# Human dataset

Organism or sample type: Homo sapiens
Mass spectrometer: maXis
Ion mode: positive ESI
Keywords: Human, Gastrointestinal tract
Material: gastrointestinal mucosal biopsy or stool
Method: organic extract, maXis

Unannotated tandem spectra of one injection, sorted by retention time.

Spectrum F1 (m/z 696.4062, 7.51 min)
-----
• 511.3970 = 100
• 512.4016 = 37
• 184.0722 = 35
• 171.1021 = 24
• 125.0959 = 19
• 245.1362 = 12
• 258.1360 = 12
• 189.1122 = 12
• 341.3023 = 11
• 227.1244 = 10
• 228.1291 = 8
• 97.0991 = 7
• 514.4055 = 7
• 212.1369 = 7
• 395.1560 = 7
• 342.3027 = 6
• 153.0902 = 6
• 124.1172 = 6
• 513.4097 = 6
• 143.1085 = 6
• 207.2079 = 6
• 217.0856 = 6
-----

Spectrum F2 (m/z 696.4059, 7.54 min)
-----
• 511.3982 = 100
• 184.0738 = 42
• 512.4012 = 41
• 171.1019 = 35
• 341.3062 = 19
• 227.1263 = 17
• 194.1194 = 15
• 125.0928 = 15
• 97.1012 = 13
• 189.1132 = 10
• 580.4185 = 9
• 421.2709 = 8
• 125.1335 = 7
• 135.0795 = 7
• 212.1277 = 7
• 189.1323 = 7
• 258.1359 = 7
• 513.3984 = 7
• 342.3105 = 7
• 298.9046 = 7
• 526.2960 = 7
• 228.1457 = 6
-----

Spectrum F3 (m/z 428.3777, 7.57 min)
-----
• 428.3754 = 100
• 184.0726 = 29
• 342.2682 = 16
• 162.9503 = 16
• 163.0180 = 15
• 285.2795 = 14
• 339.2220 = 13
• 189.0065 = 12
• 206.9587 = 12
• 419.2542 = 12
• 279.1122 = 12
• 278.0273 = 11
• 133.0684 = 11
• 109.1052 = 11
• 155.0345 = 11
• 193.0596 = 11
• 111.1222 = 10
• 195.0119 = 10
• 416.0658 = 10
• 166.9931 = 10
• 312.3031 = 10
• 318.7716 = 10
-----

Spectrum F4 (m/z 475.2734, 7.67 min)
-----
• 475.2735 = 100
• 341.3009 = 38
• 209.0166 = 22
• 134.9819 = 21
• 342.3011 = 12
• 457.2595 = 7
• 381.2929 = 6
• 176.9889 = 5
• 136.9848 = 4
• 473.2616 = 4
• 443.2413 = 4
• 285.2755 = 4
• 240.2442 = 4
• 360.9729 = 4
• 382.2894 = 4
• 296.2165 = 3
• 97.1008 = 3
• 138.0804 = 3
• 260.9989 = 3
• 231.1235 = 3
• 417.2084 = 3
• 344.3042 = 3
-----

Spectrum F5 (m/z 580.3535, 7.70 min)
-----
• 395.3465 = 100
• 155.0096 = 31
• 396.3493 = 26
• 408.3416 = 25
• 321.3111 = 21
• 173.0182 = 16
• 106.0483 = 12
• 409.3460 = 8
• 322.3112 = 8
• 98.9811 = 8
• 184.0737 = 7
• 174.0228 = 7
• 168.9540 = 5
• 509.2495 = 5
• 397.3537 = 5
• 95.0861 = 5
• 476.3105 = 4
• 477.2172 = 4
• 303.3018 = 4
• 155.0977 = 4
• 302.1427 = 4
• 279.2254 = 4
-----

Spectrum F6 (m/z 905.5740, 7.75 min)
-----
• 169.0240 = 100
• 341.2999 = 78
• 435.2798 = 34
• 187.0352 = 19
• 342.3034 = 19
• 184.0718 = 15
• 170.0296 = 9
• 337.2683 = 9
• 343.3073 = 8
• 112.9996 = 8
• 436.2877 = 7
• 475.2696 = 6
• 305.9746 = 6
• 338.2755 = 4
• 283.9917 = 4
• 629.5389 = 4
• 267.2636 = 4
• 413.3722 = 4
• 283.0244 = 4
-----

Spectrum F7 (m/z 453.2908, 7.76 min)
-----
• 169.0244 = 100
• 341.3008 = 93
• 112.9990 = 72
• 342.3036 = 22
• 187.0344 = 7
• 170.0276 = 7
• 343.3066 = 5
• 109.0998 = 4
-----

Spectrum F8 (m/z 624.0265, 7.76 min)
-----
• 622.0212 = 100
• 539.9975 = 13
• 477.9816 = 6
• 558.0087 = 4
• 475.9874 = 4
• 393.9645 = 4
• 455.9812 = 3
-----

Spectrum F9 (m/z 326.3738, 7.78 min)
-----
• 326.3741 = 100
• 186.2194 = 17
• 184.2051 = 4
• 187.2242 = 3
• 111.0818 = 3
• 187.0812 = 3
• 149.0240 = 3
• 294.3275 = 2
• 241.9320 = 2
• 111.1195 = 2
• 182.9500 = 2
• 229.1122 = 2
• 251.8828 = 2
• 324.8041 = 2
• 140.1105 = 2
• 150.9520 = 2
• 230.8674 = 2
• 199.0666 = 2
• 282.2759 = 2
• 219.9361 = 2
• 285.2727 = 2
• 44.9939 = 2
-----

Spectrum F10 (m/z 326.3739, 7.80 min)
-----
• 326.3740 = 100
• 186.2196 = 33
• 187.2233 = 8
• 184.2038 = 2
• 254.7426 = 2
• 216.8868 = 2
• 59.8952 = 2
• 252.0405 = 2
• 168.9572 = 2
• 318.2850 = 2
• 80.0623 = 2
• 238.8728 = 2
• 159.1162 = 2
• 220.8715 = 2
• 62.0918 = 2
• 140.9824 = 2
• 258.8868 = 2
• 281.7751 = 2
• 141.0721 = 2
• 174.8574 = 2
• 215.0261 = 2
• 116.9843 = 2
-----

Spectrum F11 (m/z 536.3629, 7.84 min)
-----
• 395.3473 = 100
• 396.3505 = 23
• 184.0690 = 17
• 339.2154 = 17
• 321.2046 = 16
• 155.0110 = 14
• 111.1134 = 14
• 364.3584 = 13
• 366.3294 = 13
• 95.0878 = 12
• 156.0124 = 12
• 435.3009 = 12
• 506.3641 = 12
• 218.9409 = 12
• 365.3534 = 11
• 123.0749 = 11
• 397.3511 = 11
• 209.1471 = 10
• 240.9686 = 10
• 426.3112 = 10
• 105.0691 = 10
• 136.0697 = 10
-----

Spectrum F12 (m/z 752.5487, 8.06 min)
-----
• 361.2684 = 100
• 184.0718 = 48
• 613.5504 = 40
• 374.2994 = 26
• 339.2881 = 26
• 392.2863 = 21
• 362.2701 = 20
• 337.2699 = 20
• 269.2233 = 19
• 330.2758 = 18
• 119.0846 = 17
• 614.5582 = 16
• 109.1001 = 16
• 363.2760 = 16
• 123.1178 = 16
• 146.9810 = 15
• 341.3017 = 15
• 129.0532 = 14
• 750.5355 = 12
• 107.0844 = 12
• 201.1591 = 12
• 270.2350 = 12
-----

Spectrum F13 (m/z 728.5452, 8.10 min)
-----
• 337.2692 = 100
• 184.0702 = 80
• 339.2853 = 63
• 392.2899 = 26
• 338.2713 = 21
• 307.2921 = 19
• 545.3774 = 14
• 589.5480 = 14
• 374.2968 = 14
• 340.2865 = 13
• 133.0988 = 11
• 588.5252 = 10
• 497.2798 = 10
• 466.3275 = 10
• 294.3120 = 9
• 292.3639 = 9
• 195.1732 = 8
• 125.0029 = 8
• 339.3362 = 8
• 546.3782 = 8
• 375.2932 = 8
• 265.2576 = 8
-----

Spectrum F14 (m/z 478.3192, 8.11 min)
-----
• 251.0436 = 100
• 363.1711 = 62
• 307.1044 = 56
• 367.3173 = 47
• 169.0235 = 44
• 112.9999 = 32
• 364.1701 = 29
• 252.0453 = 23
• 308.1074 = 20
• 368.3163 = 14
• 309.1078 = 13
• 169.0474 = 10
• 95.0876 = 10
• 253.8831 = 10
• 420.2399 = 9
• 164.1523 = 8
• 165.1588 = 8
• 338.2774 = 8
• 320.9853 = 8
• 137.1288 = 8
• 201.9766 = 8
• 350.3228 = 8
-----

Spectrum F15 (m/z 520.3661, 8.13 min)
-----
• 348.3568 = 100
• 366.3667 = 30
• 349.3601 = 24
• 520.3685 = 23
• 502.3602 = 21
• 363.1670 = 14
• 155.0089 = 12
• 446.3300 = 12
• 367.3698 = 10
• 184.0696 = 10
• 348.3964 = 10
• 350.3759 = 7
• 133.0861 = 7
• 349.4138 = 6
• 282.0950 = 6
• 331.2113 = 6
• 104.1053 = 6
• 179.9961 = 5
• 435.1839 = 5
• 195.0343 = 5
• 366.4156 = 5
• 403.1863 = 5
-----

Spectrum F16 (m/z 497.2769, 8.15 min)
-----
• 497.2733 = 100
• 441.2200 = 47
• 184.0720 = 33
• 322.3432 = 31
• 442.2171 = 16
• 307.1117 = 16
• 385.1527 = 15
• 104.1104 = 13
• 145.0585 = 13
• 468.1434 = 13
• 313.1148 = 12
• 215.0229 = 12
• 109.1060 = 11
• 345.0498 = 11
• 117.0954 = 11
• 285.2772 = 11
• 478.3396 = 11
• 111.0831 = 11
• 159.0179 = 11
• 135.1246 = 11
• 317.1197 = 11
• 345.0203 = 11
-----

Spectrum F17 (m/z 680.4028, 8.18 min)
-----
• 184.0713 = 100
• 495.3966 = 62
• 496.3999 = 18
• 109.1000 = 10
• 155.1049 = 9
• 229.1405 = 8
• 267.2668 = 7
• 185.0729 = 5
• 341.3017 = 5
• 186.0780 = 4
• 678.4613 = 4
• 95.0834 = 4
• 173.1155 = 4
• 478.3246 = 4
• 421.2663 = 4
• 497.3983 = 4
• 354.3000 = 3
• 564.4327 = 3
• 242.1355 = 3
-----

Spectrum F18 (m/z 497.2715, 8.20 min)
-----
• 497.2693 = 100
• 441.2100 = 16
• 323.3438 = 14
• 442.2143 = 13
• 385.1436 = 9
• 138.1339 = 9
• 386.1537 = 8
• 305.0455 = 7
• 179.9749 = 7
• 189.1310 = 7
• 256.2163 = 7
• 265.1380 = 7
• 184.0687 = 6
• 169.0283 = 6
• 283.2649 = 6
• 241.9134 = 6
• 296.3357 = 6
• 181.0191 = 6
• 382.1703 = 6
• 442.2495 = 6
• 397.1702 = 6
• 223.0182 = 6
-----

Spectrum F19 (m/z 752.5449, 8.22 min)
-----
• 184.0712 = 100
• 361.2692 = 85
• 613.5443 = 73
• 294.3097 = 35
• 389.2944 = 23
• 330.2725 = 23
• 614.5502 = 21
• 287.2330 = 20
• 269.2213 = 20
• 362.2721 = 20
• 393.2952 = 18
• 392.2887 = 17
• 129.0488 = 15
• 750.5423 = 15
• 337.2698 = 14
• 185.0663 = 14
• 146.9815 = 13
• 308.2984 = 13
• 504.3324 = 13
• 157.0989 = 13
• 203.1779 = 13
• 307.2963 = 13
-----

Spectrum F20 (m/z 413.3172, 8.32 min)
-----
• 413.3195 = 100
• 321.2092 = 48
• 339.2156 = 38
• 124.9985 = 32
• 184.0731 = 31
• 319.1905 = 26
• 337.2018 = 24
• 340.2186 = 20
• 365.2236 = 18
• 322.2115 = 18
• 163.0117 = 17
• 181.0259 = 16
• 184.0941 = 14
• 126.9820 = 14
• 187.0689 = 14
• 113.0935 = 14
• 230.1963 = 14
• 213.0862 = 13
• 228.9795 = 13
• 294.3101 = 13
• 112.9984 = 13
• 374.0344 = 12
-----

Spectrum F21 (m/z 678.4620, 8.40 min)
-----
• 184.0720 = 100
• 351.2480 = 12
• 185.0759 = 10
• 678.4599 = 5
• 352.2495 = 4
-----

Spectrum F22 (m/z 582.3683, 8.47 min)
-----
• 397.3627 = 100
• 398.3657 = 32
• 155.0095 = 19
• 173.0177 = 11
• 477.3281 = 9
• 98.9822 = 7
• 411.3592 = 7
• 123.1169 = 7
• 410.3566 = 7
• 156.0109 = 7
• 396.4029 = 7
• 184.0696 = 6
• 323.3304 = 6
• 106.0477 = 5
• 399.3678 = 5
• 242.0420 = 5
• 526.1819 = 5
• 525.1768 = 5
• 109.1026 = 4
• 127.1450 = 4
• 237.0017 = 4
• 277.9944 = 4
-----

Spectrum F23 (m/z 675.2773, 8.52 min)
-----
• 675.2761 = 100
• 184.0726 = 39
• 471.1186 = 7
• 185.0745 = 6
• 471.2072 = 5
• 358.1967 = 5
• 185.1188 = 5
• 369.1742 = 5
• 490.6917 = 5
• 337.1947 = 4
• 379.1051 = 4
• 181.0244 = 4
• 237.1802 = 4
• 210.1208 = 4
• 307.1025 = 4
• 191.0175 = 4
• 327.9874 = 4
• 361.2320 = 4
• 182.0137 = 4
• 325.0923 = 4
• 372.1630 = 4
• 410.1715 = 4
-----

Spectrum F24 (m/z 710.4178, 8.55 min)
-----
• 525.4123 = 100
• 184.0733 = 71
• 125.0952 = 30
• 526.4194 = 24
• 203.1263 = 16
• 185.1164 = 14
• 135.0818 = 13
• 157.1207 = 12
• 354.3054 = 11
• 341.3070 = 10
• 383.1585 = 9
• 204.1324 = 9
• 527.4361 = 9
• 504.3401 = 8
• 153.0907 = 8
• 171.0985 = 8
• 185.0745 = 8
• 109.1006 = 8
• 395.3065 = 8
• 185.0060 = 7
• 229.0058 = 7
• 259.1519 = 7
-----

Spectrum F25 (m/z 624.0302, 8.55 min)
-----
• 622.0265 = 100
• 540.0038 = 13
• 477.9871 = 7
• 558.0162 = 5
• 624.0313 = 3
• 455.9850 = 3
• 475.9926 = 3
-----

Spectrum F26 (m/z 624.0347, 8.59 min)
-----
• 622.0311 = 100
• 540.0082 = 13
• 477.9913 = 6
• 558.0188 = 4
• 413.9769 = 3
• 475.9945 = 3
• 455.9857 = 3
• 393.9724 = 3
• 415.9742 = 3
-----

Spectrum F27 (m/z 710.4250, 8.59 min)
-----
• 184.0752 = 100
• 185.0785 = 14
• 525.4174 = 14
• 341.3063 = 10
• 707.4732 = 8
• 526.4221 = 7
• 708.4745 = 7
• 185.1151 = 6
• 125.0953 = 6
• 478.3235 = 6
• 284.1034 = 6
• 125.0296 = 6
• 184.1126 = 6
• 407.2626 = 5
• 109.1022 = 4
• 413.2130 = 4
• 305.2313 = 4
• 163.1051 = 4
• 186.0756 = 4
• 404.7633 = 4
• 465.2896 = 4
• 337.1536 = 4
-----

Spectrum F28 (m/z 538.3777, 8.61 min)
-----
• 397.3600 = 100
• 398.3631 = 31
• 363.3737 = 19
• 339.2130 = 18
• 321.2114 = 17
• 479.3134 = 15
• 485.2483 = 15
• 297.2737 = 15
• 264.2567 = 13
• 504.3372 = 13
• 125.1362 = 13
• 98.9825 = 12
• 362.2080 = 12
• 478.3252 = 12
• 221.1133 = 12
• 331.2198 = 12
• 112.1231 = 12
• 149.1305 = 12
• 165.1649 = 11
• 327.2151 = 11
• 491.2653 = 11
• 124.0225 = 11
-----

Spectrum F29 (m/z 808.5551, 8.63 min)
-----
• 184.0678 = 100
• 146.9778 = 85
• 808.5548 = 64
• 625.4947 = 54
• 749.4834 = 52
• 603.5134 = 28
• 626.4988 = 20
• 750.4862 = 20
• 604.5178 = 10
• 627.5059 = 9
• 751.4896 = 6
• 467.2419 = 5
• 185.0711 = 4
• 465.2241 = 4
• 605.5197 = 3
• 341.2878 = 3
• 124.9955 = 3
• 265.2450 = 3
-----

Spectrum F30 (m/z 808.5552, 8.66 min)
-----
• 146.9781 = 100
• 184.0684 = 100
• 808.5554 = 77
• 625.4947 = 54
• 749.4825 = 50
• 626.4996 = 27
• 603.5128 = 24
• 750.4867 = 24
• 604.5154 = 12
• 185.0728 = 8
• 627.5034 = 7
• 265.2458 = 7
• 467.2374 = 7
• 465.2280 = 5
• 605.5240 = 3
• 751.4960 = 3
-----

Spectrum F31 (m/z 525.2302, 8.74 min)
-----
• 525.2272 = 100
• 341.2993 = 26
• 339.2153 = 22
• 104.1065 = 15
• 321.2091 = 14
• 478.3143 = 13
• 350.3767 = 12
• 391.1593 = 11
• 331.2184 = 10
• 163.0151 = 10
• 101.0576 = 10
• 245.0402 = 10
• 221.1435 = 10
• 237.1976 = 10
• 482.7917 = 9
• 339.2839 = 9
• 354.1924 = 9
• 459.7935 = 9
• 132.9942 = 9
• 262.1176 = 9
• 199.1284 = 8
• 322.2301 = 8
-----

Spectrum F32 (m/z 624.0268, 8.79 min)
-----
• 622.0219 = 100
• 539.9990 = 15
• 477.9840 = 5
• 558.0098 = 4
• 475.9861 = 4
• 393.9657 = 4
• 624.0252 = 3
-----

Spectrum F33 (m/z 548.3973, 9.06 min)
-----
• 376.3881 = 100
• 377.3927 = 58
• 394.3987 = 34
• 548.3989 = 32
• 530.3899 = 27
• 155.0086 = 22
• 313.1997 = 15
• 474.3591 = 15
• 395.3995 = 13
• 336.1741 = 13
• 124.9967 = 11
• 142.0274 = 10
• 399.3034 = 10
• 505.3292 = 9
• 376.4352 = 8
• 475.3626 = 8
• 490.3838 = 7
• 448.7725 = 6
• 354.2284 = 6
• 331.2058 = 6
• 504.3430 = 6
• 411.9777 = 6
-----

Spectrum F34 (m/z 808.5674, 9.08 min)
-----
• 146.9799 = 100
• 808.5674 = 58
• 184.0708 = 58
• 625.5049 = 49
• 749.4938 = 47
• 603.5234 = 26
• 626.5080 = 22
• 750.4973 = 21
• 604.5260 = 10
• 627.5117 = 8
• 751.5026 = 5
• 265.2475 = 4
• 467.2446 = 3
-----

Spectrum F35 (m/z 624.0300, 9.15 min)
-----
• 622.0252 = 100
• 540.0026 = 12
• 477.9858 = 6
• 558.0125 = 6
• 393.9694 = 5
• 475.9898 = 4
• 455.9839 = 4
• 415.9699 = 3
• 541.0069 = 3
• 624.0276 = 3
-----

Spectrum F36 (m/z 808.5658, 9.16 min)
-----
• 184.0703 = 100
• 146.9792 = 41
• 808.5653 = 31
• 625.5023 = 25
• 749.4930 = 19
• 626.5046 = 11
• 750.4973 = 10
• 603.5208 = 9
• 604.5258 = 7
• 629.4617 = 5
• 627.5144 = 4
• 147.9831 = 4
• 751.5055 = 4
-----

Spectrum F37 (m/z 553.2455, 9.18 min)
-----
• 553.2427 = 100
• 184.0689 = 23
• 506.3453 = 16
• 341.1629 = 15
• 307.1967 = 14
• 186.9821 = 14
• 339.1971 = 13
• 504.3311 = 13
• 251.2318 = 12
• 417.3095 = 12
• 169.0467 = 12
• 399.2745 = 11
• 534.8590 = 11
• 119.0870 = 11
• 237.1868 = 11
• 265.1108 = 11
• 478.3217 = 11
• 301.1544 = 11
• 426.8299 = 11
• 219.2014 = 11
• 479.3182 = 11
• 163.0196 = 10
-----

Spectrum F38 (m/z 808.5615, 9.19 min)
-----
• 184.0694 = 100
• 146.9789 = 47
• 808.5590 = 30
• 749.4891 = 26
• 625.5007 = 25
• 603.5172 = 15
• 626.5027 = 13
• 750.4937 = 13
• 751.5004 = 7
• 753.4516 = 6
• 185.0728 = 6
• 604.5226 = 6
• 629.4605 = 5
• 627.5032 = 4
• 465.2227 = 3
-----

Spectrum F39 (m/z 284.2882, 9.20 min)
-----
• 284.2871 = 100
• 192.8659 = 9
• 215.8857 = 9
• 102.0892 = 8
• 115.9628 = 7
• 134.1205 = 6
• 172.1691 = 6
• 185.1320 = 6
• 107.0850 = 6
• 116.1045 = 6
• 158.1506 = 5
• 95.0870 = 5
• 120.0492 = 5
• 179.1500 = 5
• 191.8698 = 5
• 227.8686 = 5
• 245.1461 = 5
• 282.2726 = 5
• 98.9697 = 5
• 137.9620 = 5
• 156.0901 = 5
• 228.8942 = 5
-----

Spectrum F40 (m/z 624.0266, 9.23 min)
-----
• 622.0220 = 100
• 539.9982 = 17
• 558.0089 = 6
• 477.9841 = 6
• 455.9832 = 5
• 393.9665 = 4
• 475.9875 = 4
• 624.0243 = 4
• 415.9657 = 3
-----

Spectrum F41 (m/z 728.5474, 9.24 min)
-----
• 337.2694 = 100
• 339.2854 = 52
• 338.2744 = 33
• 184.0698 = 30
• 392.2879 = 24
• 307.2941 = 14
• 340.2875 = 12
• 294.3107 = 11
• 121.0997 = 9
• 587.5282 = 9
• 393.2930 = 9
• 263.2369 = 9
• 135.1136 = 8
• 589.5460 = 7
• 306.2776 = 7
• 111.0790 = 6
• 149.1295 = 6
• 365.3004 = 6
• 591.5620 = 6
• 313.2651 = 6
• 341.3026 = 5
• 590.5539 = 5
-----

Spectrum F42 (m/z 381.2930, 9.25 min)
-----
• 184.0726 = 100
• 264.2664 = 77
• 265.2656 = 17
• 125.0004 = 17
• 185.0712 = 14
• 297.0757 = 13
• 159.1155 = 12
• 147.0145 = 12
• 296.1480 = 10
• 110.0806 = 10
• 151.0449 = 10
• 189.0029 = 10
• 191.0339 = 10
• 264.3120 = 10
• 381.2950 = 10
• 320.0149 = 9
• 312.3227 = 9
• 165.1602 = 9
• 138.9882 = 8
• 147.0362 = 8
• 323.1442 = 8
• 125.0943 = 8
-----

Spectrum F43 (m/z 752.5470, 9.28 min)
-----
• 184.0710 = 100
• 361.2694 = 90
• 613.5466 = 48
• 362.2706 = 30
• 392.2892 = 29
• 307.2933 = 23
• 294.3102 = 19
• 204.0900 = 17
• 441.2322 = 16
• 614.5522 = 16
• 611.5361 = 13
• 185.0780 = 12
• 164.0044 = 12
• 749.6115 = 12
• 138.0540 = 11
• 308.2981 = 11
• 136.1201 = 11
• 119.0842 = 10
• 186.0725 = 10
• 577.5093 = 10
• 105.0689 = 10
• 159.1189 = 9
-----

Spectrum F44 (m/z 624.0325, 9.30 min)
-----
• 622.0286 = 100
• 540.0046 = 12
• 477.9894 = 6
• 455.9861 = 4
• 624.0344 = 4
• 475.9926 = 3
• 558.0165 = 3
-----

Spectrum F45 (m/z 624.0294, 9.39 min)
-----
• 622.0251 = 100
• 540.0024 = 13
• 393.9676 = 5
• 558.0119 = 5
• 477.9865 = 5
• 475.9887 = 4
-----

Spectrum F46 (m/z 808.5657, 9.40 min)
-----
• 146.9798 = 100
• 184.0707 = 69
• 808.5646 = 57
• 625.5043 = 47
• 749.4938 = 39
• 603.5223 = 25
• 626.5060 = 21
• 750.4958 = 17
• 604.5247 = 10
• 627.5120 = 8
• 751.4968 = 6
• 465.2256 = 5
• 627.4442 = 4
• 147.9820 = 3
-----

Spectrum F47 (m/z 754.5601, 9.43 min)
-----
• 184.0712 = 100
• 361.2679 = 34
• 337.2682 = 20
• 613.5456 = 19
• 362.2714 = 16
• 338.2708 = 10
• 307.2946 = 10
• 392.2906 = 9
• 173.1315 = 8
• 614.5596 = 7
• 146.9803 = 7
• 611.5327 = 7
• 91.0533 = 6
• 119.0846 = 5
• 294.3108 = 5
• 615.5528 = 5
• 574.4702 = 5
• 551.4868 = 5
• 698.4807 = 5
• 363.2778 = 5
• 203.1777 = 5
• 573.4686 = 5
-----

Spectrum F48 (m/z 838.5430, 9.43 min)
-----
• 184.0714 = 100
• 655.4804 = 17
• 838.5344 = 14
• 655.5515 = 11
• 780.4890 = 11
• 779.4705 = 10
• 781.4796 = 8
• 656.4790 = 7
• 836.5986 = 7
• 146.9772 = 7
• 652.5845 = 7
• 653.5425 = 5
• 339.2163 = 5
• 776.7352 = 5
• 161.1334 = 4
• 651.5149 = 4
• 185.0755 = 4
• 657.4834 = 4
• 140.0661 = 4
• 245.1395 = 4
• 657.5664 = 4
• 577.5145 = 3
-----

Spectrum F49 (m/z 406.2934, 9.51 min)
-----
• 184.0578 = 100
• 264.2445 = 40
• 265.2487 = 17
• 124.9865 = 16
• 406.2931 = 8
• 186.0650 = 8
• 185.0575 = 7
• 167.0259 = 7
• 263.1061 = 7
• 360.2914 = 7
• 241.1049 = 7
• 170.9799 = 7
• 143.9898 = 7
• 170.8905 = 7
• 187.0672 = 6
• 223.9794 = 6
• 184.9960 = 6
• 230.9369 = 6
• 346.1839 = 6
• 98.9739 = 6
• 239.0323 = 6
• 157.8907 = 6
-----

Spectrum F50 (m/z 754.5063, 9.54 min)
-----
• 184.0577 = 100
• 613.5012 = 30
• 337.2442 = 23
• 361.2434 = 23
• 614.5051 = 10
• 362.2469 = 10
• 339.2598 = 9
• 135.1066 = 9
• 392.2533 = 9
• 133.0893 = 8
• 643.2338 = 7
• 161.1234 = 7
• 307.2682 = 7
• 615.5081 = 6
• 364.2645 = 6
• 163.1355 = 6
• 294.2871 = 5
• 611.4837 = 5
• 365.2705 = 5
• 330.2512 = 5
• 117.0609 = 5
• 504.3178 = 5
-----

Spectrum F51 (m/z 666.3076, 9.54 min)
-----
• 621.2539 = 100
• 184.0564 = 43
• 622.2562 = 41
• 621.9681 = 21
• 565.1989 = 13
• 622.9703 = 12
• 168.0958 = 10
• 147.0638 = 8
• 168.9577 = 8
• 481.3461 = 8
• 135.9831 = 8
• 161.0333 = 8
• 373.0199 = 8
• 620.6189 = 8
• 623.2642 = 8
• 181.0085 = 8
• 313.1547 = 8
• 327.1953 = 8
• 264.2358 = 7
• 133.0806 = 7
• 147.1023 = 7
• 369.0038 = 7
-----

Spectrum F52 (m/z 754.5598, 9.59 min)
-----
• 184.0711 = 100
• 361.2693 = 28
• 613.5453 = 22
• 337.2695 = 22
• 362.2710 = 16
• 614.5524 = 12
• 146.9820 = 11
• 135.1158 = 11
• 363.2778 = 10
• 330.2713 = 10
• 617.5778 = 8
• 611.5246 = 8
• 420.3195 = 8
• 551.5008 = 8
• 269.2235 = 7
• 307.2959 = 7
• 121.0981 = 7
• 392.2900 = 6
• 338.2707 = 6
• 294.3131 = 6
• 339.2816 = 6
• 169.1921 = 6
-----

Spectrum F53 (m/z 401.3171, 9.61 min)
-----
• 401.3156 = 100
• 383.3091 = 38
• 157.0916 = 30
• 175.1008 = 26
• 365.2955 = 21
• 135.1082 = 17
• 384.3111 = 16
• 95.0791 = 16
• 161.0847 = 15
• 197.1196 = 15
• 159.1065 = 15
• 147.1079 = 14
• 149.0861 = 14
• 229.1461 = 13
• 109.0952 = 13
• 171.1062 = 13
• 253.1813 = 13
• 189.1107 = 12
• 201.1184 = 12
• 123.1073 = 11
• 247.2254 = 11
• 245.2035 = 11
-----

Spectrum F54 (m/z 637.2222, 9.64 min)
-----
• 581.1662 = 100
• 525.1108 = 40
• 393.0344 = 35
• 582.1691 = 32
• 637.2214 = 31
• 336.9798 = 30
• 526.1128 = 13
• 147.0982 = 9
• 394.0374 = 7
• 469.0550 = 7
• 583.1735 = 7
• 337.9843 = 6
• 239.0160 = 6
• 295.0722 = 4
-----

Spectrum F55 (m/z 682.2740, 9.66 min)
-----
• 582.1703 = 100
• 581.1646 = 72
• 638.2241 = 42
• 583.1719 = 42
• 637.2191 = 36
• 393.0363 = 26
• 639.2273 = 24
• 525.1092 = 22
• 526.1144 = 20
• 394.0377 = 18
• 184.0491 = 16
• 336.9809 = 15
• 395.0359 = 9
• 527.1189 = 9
• 584.1719 = 8
• 296.0703 = 8
• 337.9821 = 8
• 174.9893 = 7
• 640.2321 = 7
• 585.1809 = 7
• 147.0968 = 6
• 325.6762 = 6
-----

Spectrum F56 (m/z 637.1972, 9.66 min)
-----
• 581.1436 = 100
• 336.9667 = 38
• 393.0193 = 38
• 525.0898 = 38
• 582.1458 = 29
• 637.1957 = 27
• 147.0920 = 9
• 526.0925 = 9
• 469.0366 = 8
• 394.0221 = 6
• 239.0057 = 5
• 583.1478 = 5
• 337.9697 = 4
-----

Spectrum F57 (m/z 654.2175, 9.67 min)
-----
• 581.1426 = 100
• 637.1945 = 58
• 582.1442 = 30
• 525.0885 = 27
• 638.1977 = 26
• 393.0189 = 22
• 336.9655 = 17
• 526.0909 = 8
• 583.1476 = 7
• 469.0346 = 6
• 639.2001 = 6
• 394.0229 = 4
• 295.0581 = 4
• 147.0948 = 3
• 189.1288 = 3
-----

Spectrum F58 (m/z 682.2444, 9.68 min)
-----
• 582.1449 = 100
• 638.1985 = 69
• 581.1426 = 49
• 583.1481 = 44
• 639.2003 = 33
• 526.0926 = 32
• 637.1959 = 27
• 393.0196 = 27
• 525.0893 = 25
• 336.9663 = 16
• 394.0228 = 14
• 527.0967 = 11
• 337.9669 = 10
• 147.0924 = 9
• 584.1495 = 9
• 640.2026 = 7
• 395.0211 = 6
• 470.0379 = 6
• 682.2465 = 4
• 174.9845 = 4
• 471.0437 = 4
• 239.0039 = 3
-----

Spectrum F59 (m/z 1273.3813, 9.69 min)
-----
• 637.1959 = 100
• 638.1979 = 34
• 581.1424 = 34
• 582.1452 = 11
• 639.2016 = 8
• 525.0899 = 3
-----

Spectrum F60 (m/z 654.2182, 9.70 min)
-----
• 581.1425 = 100
• 637.1953 = 62
• 582.1456 = 29
• 638.1982 = 28
• 525.0886 = 24
• 393.0193 = 19
• 336.9657 = 18
• 583.1474 = 8
• 526.0932 = 7
• 639.1991 = 6
• 394.0224 = 5
• 469.0329 = 4
• 147.0908 = 3
-----

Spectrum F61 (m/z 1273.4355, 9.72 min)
-----
• 637.2212 = 100
• 581.1675 = 46
• 638.2263 = 40
• 582.1705 = 21
• 639.2303 = 8
• 184.0495 = 7
• 583.1860 = 6
• 525.1163 = 5
• 393.0319 = 4
• 786.5056 = 3
• 470.0036 = 3
-----

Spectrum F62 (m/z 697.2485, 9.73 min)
-----
• 659.2018 = 100
• 660.2036 = 24
• 581.1656 = 24
• 637.2230 = 16
• 582.1732 = 9
• 638.2281 = 7
• 639.2282 = 5
• 525.1120 = 5
• 393.0363 = 5
• 184.0513 = 3
• 337.9829 = 3
• 336.9836 = 3
-----

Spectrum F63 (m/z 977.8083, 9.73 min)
-----
• 659.2031 = 100
• 660.2061 = 73
• 184.0479 = 14
• 337.2389 = 13
• 603.4697 = 11
• 661.2149 = 11
• 785.7736 = 10
• 624.0714 = 10
• 297.0790 = 9
• 677.2161 = 9
• 326.2728 = 9
• 484.5760 = 9
• 403.1163 = 9
• 583.1768 = 9
• 661.2681 = 9
• 399.9062 = 8
• 274.9317 = 8
• 448.1497 = 8
• 603.5150 = 8
• 480.7421 = 8
• 583.8591 = 8
• 344.1830 = 8
-----
